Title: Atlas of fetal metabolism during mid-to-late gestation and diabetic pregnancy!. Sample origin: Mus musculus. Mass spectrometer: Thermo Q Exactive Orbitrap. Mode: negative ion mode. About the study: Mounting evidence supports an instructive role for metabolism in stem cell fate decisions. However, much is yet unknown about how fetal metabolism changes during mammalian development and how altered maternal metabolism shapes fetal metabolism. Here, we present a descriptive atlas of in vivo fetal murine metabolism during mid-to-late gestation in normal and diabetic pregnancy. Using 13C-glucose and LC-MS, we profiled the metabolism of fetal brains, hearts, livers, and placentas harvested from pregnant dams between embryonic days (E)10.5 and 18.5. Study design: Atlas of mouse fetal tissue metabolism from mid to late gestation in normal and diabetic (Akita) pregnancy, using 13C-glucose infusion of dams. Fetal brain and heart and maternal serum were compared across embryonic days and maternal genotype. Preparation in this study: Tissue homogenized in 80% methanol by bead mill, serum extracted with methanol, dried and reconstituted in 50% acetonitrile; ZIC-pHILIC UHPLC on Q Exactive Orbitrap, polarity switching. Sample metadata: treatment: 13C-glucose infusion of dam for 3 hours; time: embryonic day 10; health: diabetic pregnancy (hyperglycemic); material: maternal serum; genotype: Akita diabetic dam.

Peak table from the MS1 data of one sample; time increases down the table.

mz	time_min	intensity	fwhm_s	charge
385.9656	3.53	7.7e4	16	-
446.9913	3.53	4.9e4	16	-
122.0230	3.53	3.7e4	45	-
273.9754	3.53	3.6e4	19	-
212.9998	3.53	3.1e4	13	-
194.9043	3.53	2.7e4	87	-
134.0455	3.53	2.1e4	39	-
249.0867	3.53	2.0e4	19	-
132.0434	3.53	1.9e4	13	-
87.0285	3.53	1.8e4	13	-
312.0096	3.53	1.7e4	42	-
358.8786	3.53	1.7e4	45	-
94.9821	3.53	1.3e4	22	-
132.0107	3.58	3.5e5	32	-
90.0172	3.58	2.2e5	29	-
163.0383	3.58	6.3e4	55	-
211.9666	3.58	5.8e4	23	-
211.9924	3.58	3.5e4	13	-
211.9171	3.58	3.1e4	22	-
240.0838	3.58	2.4e4	39	-
253.1067	3.58	2.1e4	45	-
134.9713	3.58	2.1e4	42	-
134.0065	3.58	1.8e4	19	-
305.9761	3.58	1.8e4	13	-
195.0317	3.58	1.6e4	22	-
137.9849	3.58	1.4e4	39	-
210.0960	3.58	1.3e4	16	-
77.0129	3.58	1.3e4	30	-
171.0758	3.63	7.7e4	48	-
336.8967	3.63	5.1e4	128	-
392.0666	3.63	2.2e4	22	-
194.9385	3.63	1.9e4	32	-
221.0042	3.63	1.6e4	17	-
335.9005	3.63	1.4e4	39	-
177.0388	3.69	2.0e5	36	-
198.9527	3.69	1.1e5	161	-
402.0114	3.69	9.4e4	20	1
407.0129	3.69	8.3e4	17	-
276.9302	3.69	7.2e4	89	-
221.0286	3.69	6.3e4	36	-
